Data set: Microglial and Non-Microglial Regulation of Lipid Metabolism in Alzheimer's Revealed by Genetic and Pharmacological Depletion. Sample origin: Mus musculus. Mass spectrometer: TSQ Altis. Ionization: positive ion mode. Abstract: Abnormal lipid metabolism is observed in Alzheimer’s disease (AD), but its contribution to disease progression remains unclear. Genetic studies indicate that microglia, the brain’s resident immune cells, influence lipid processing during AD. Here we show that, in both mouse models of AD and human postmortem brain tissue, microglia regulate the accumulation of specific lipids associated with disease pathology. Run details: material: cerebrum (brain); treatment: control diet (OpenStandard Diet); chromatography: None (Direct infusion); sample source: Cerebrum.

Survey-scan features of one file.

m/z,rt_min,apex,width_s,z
701.9,5.17,1.6e5,4,-
990.3,5.20,1.7e5,263,-
945.2,5.20,1.6e5,8,-
963.8,5.21,2.0e5,266,-
837.2,5.22,1.9e5,9,-
718.3,5.22,1.6e5,10,-
864.0,5.22,1.1e5,6,-
895.1,5.24,1.1e5,5,-
995.3,5.25,1.9e5,14,-
971.3,5.25,1.8e5,9,-
965.2,5.26,1.8e5,5,-
975.6,5.28,1.9e5,19,-
993.4,5.28,1.8e5,265,-
973.3,5.28,1.8e5,10,-
970.4,5.29,1.8e5,5,-
969.6,5.29,1.6e5,9,-
714.2,5.30,2.0e5,10,-
882.9,5.30,2.0e5,276,-
962.2,5.32,1.8e5,10,-
958.6,5.34,2.0e5,8,-
960.5,5.34,1.9e5,6,-
947.2,5.36,1.9e5,33,-
964.0,5.36,1.8e5,10,-
892.8,5.36,1.8e5,6,-
961.8,5.37,1.9e5,14,-
988.2,5.38,1.9e5,22,-
992.2,5.38,1.9e5,14,-
933.4,5.38,1.7e5,16,-
866.0,5.40,2.0e5,10,-
909.1,5.42,1.8e5,14,-
640.1,5.42,1.7e5,16,-
636.3,5.44,1.8e5,14,-
663.7,5.45,1.9e5,10,-
626.7,5.45,1.8e5,10,-
975.2,5.46,1.9e5,17,-
925.2,5.46,1.8e5,10,-
656.0,5.46,1.7e5,11,-
938.2,5.46,1.6e5,10,-
609.8,5.48,1.3e5,10,-
952.6,5.49,1.8e5,12,-
637.8,5.50,2.0e5,12,-
664.9,5.50,2.0e5,277,-
948.4,5.50,1.9e5,12,-
894.4,5.50,1.8e5,14,-
642.1,5.52,2.0e5,22,-
902.4,5.52,1.9e5,10,-
711.8,5.52,1.8e5,10,-
640.0,5.52,1.3e5,6,-
862.3,5.53,1.8e5,10,-
893.2,5.56,1.7e5,10,-
995.3,5.56,1.7e5,6,-
610.7,5.56,1.6e5,282,-
989.1,5.57,1.9e5,21,-
628.8,5.58,1.8e5,7,-
883.2,5.60,1.9e5,3,-
943.2,5.60,1.9e5,6,-
948.0,5.60,1.7e5,11,-
650.1,5.60,1.6e5,6,-
643.0,5.61,2.0e5,7,-
972.6,5.61,1.8e5,14,-
668.7,5.61,1.7e5,10,-
924.7,5.62,1.9e5,18,-
932.4,5.62,1.9e5,37,-
982.3,5.62,1.9e5,18,-
622.1,5.64,1.9e5,14,-
994.2,5.64,1.9e5,14,-
939.3,5.65,2.0e5,7,-
993.2,5.65,1.6e5,16,-
995.2,5.68,2.0e5,14,-
910.4,5.68,1.9e5,15,-
656.0,5.68,8.5e4,6,-
867.9,5.70,2.0e5,6,-
678.2,5.70,1.4e5,14,-
953.2,5.72,1.9e5,13,-
923.2,5.72,1.8e5,12,-
906.4,5.72,1.8e5,11,-
983.3,5.73,1.5e5,5,-
620.5,5.74,1.7e5,41,-
984.7,5.76,1.9e5,24,-
859.1,5.76,1.8e5,6,-
907.3,5.77,1.8e5,4,-
666.2,5.77,1.8e5,22,-
992.3,5.78,1.9e5,19,-
922.4,5.80,1.9e5,13,-
875.0,5.84,1.9e5,10,-
891.2,5.85,1.9e5,6,-
937.4,5.85,1.9e5,8,-
946.3,5.85,1.6e5,9,-
949.3,5.86,2.0e5,12,-
913.2,5.86,1.9e5,9,-
667.9,5.89,1.9e5,14,-
618.1,5.89,1.8e5,10,-
965.5,5.91,1.8e5,8,-
685.1,5.92,1.8e5,4,-
901.2,5.92,1.3e5,3,-
641.0,5.95,2.0e5,12,-
649.0,5.95,1.3e5,5,-
984.3,5.96,2.0e5,13,-
607.0,5.96,2.0e5,18,-
948.9,5.96,1.9e5,11,-
900.4,5.96,1.8e5,5,-
925.1,5.96,1.6e5,21,-
662.4,5.97,1.9e5,9,-
665.2,5.99,1.7e5,10,-
664.3,6.00,1.7e5,15,-
607.9,6.01,1.8e5,16,-
713.9,6.01,1.6e5,12,-
678.7,6.04,2.0e5,11,-
948.4,6.04,1.9e5,20,-
890.1,6.04,1.6e5,6,-
609.8,6.05,1.8e5,9,-
981.1,6.05,1.5e5,13,-
656.1,6.07,1.6e5,14,-
628.3,6.08,1.8e5,12,-
636.6,6.08,1.8e5,10,-
881.2,6.09,2.0e5,14,-
668.3,6.09,1.8e5,20,-
666.6,6.09,1.6e5,10,-
684.0,6.09,1.5e5,6,-
971.0,6.12,2.0e5,13,-
992.4,6.16,1.9e5,16,-
969.3,6.17,1.9e5,8,-
607.1,6.17,1.6e5,6,-
954.4,6.20,2.0e5,17,-
636.1,6.20,1.7e5,5,-
917.1,6.21,2.0e5,28,-
641.8,6.21,1.9e5,13,-
894.2,6.21,1.8e5,7,-
668.6,6.21,1.7e5,9,-
702.3,6.21,1.3e5,18,-
676.2,6.23,1.9e5,9,-
612.2,6.23,1.9e5,18,-
665.7,6.24,2.0e5,10,-
970.3,6.25,2.0e5,13,-
989.2,6.25,1.6e5,5,-
666.5,6.28,2.0e5,24,-
904.3,6.28,1.4e5,7,-
845.2,6.33,2.0e5,6,-
987.5,6.33,1.9e5,9,-
901.9,6.35,1.8e5,6,-
906.8,6.36,1.5e5,9,-
962.2,6.36,1.3e5,3,-
635.1,6.37,2.0e5,6,-
953.1,6.37,2.0e5,14,-
638.2,6.37,1.7e5,6,-
910.6,6.40,1.8e5,11,-
948.7,6.41,2.0e5,27,-
907.2,6.41,1.6e5,6,-
714.3,6.41,1.3e5,11,-
667.7,6.43,1.5e5,5,-
934.4,6.47,1.9e5,22,-
626.6,6.47,1.5e5,6,-
990.3,6.48,2.0e5,30,-
620.1,6.48,1.6e5,16,-
980.7,6.49,1.8e5,19,-
656.1,6.49,1.2e5,7,-
958.9,6.53,2.0e5,8,-
639.1,6.53,1.9e5,21,-
989.0,6.53,1.7e5,14,-
609.0,6.56,2.0e5,16,-
965.3,6.56,1.7e5,8,-
976.3,6.57,2.0e5,16,-
967.2,6.57,1.8e5,7,-
640.6,6.57,1.8e5,22,-
992.4,6.57,1.7e5,14,-
612.1,6.59,1.1e5,6,-
912.2,6.60,2.0e5,10,-
972.2,6.60,2.0e5,6,-
651.9,6.61,2.0e5,10,-
950.4,6.63,1.8e5,31,-
931.3,6.63,1.5e5,4,-
907.1,6.67,1.9e5,10,-
980.4,6.68,1.9e5,8,-
619.9,6.68,1.9e5,9,-
656.1,6.68,1.3e5,7,-
641.1,6.69,1.8e5,6,-
827.2,6.69,1.7e5,6,-
881.3,6.71,1.9e5,5,-
996.0,6.72,2.0e5,8,-
677.9,6.72,1.9e5,4,-
614.8,6.72,1.4e5,7,-
637.9,6.73,2.0e5,6,-
825.1,6.73,1.8e5,10,-
889.2,6.73,1.8e5,6,-
965.7,6.77,1.8e5,10,-
719.0,6.77,1.7e5,6,-
962.1,6.80,1.4e5,6,-
946.9,6.84,2.0e5,5,-
966.9,6.84,1.9e5,7,-
966.2,6.84,1.6e5,6,-
604.8,6.85,1.7e5,6,-
919.1,6.87,2.0e5,14,-
664.0,6.87,1.7e5,7,-
916.4,6.92,1.8e5,6,-
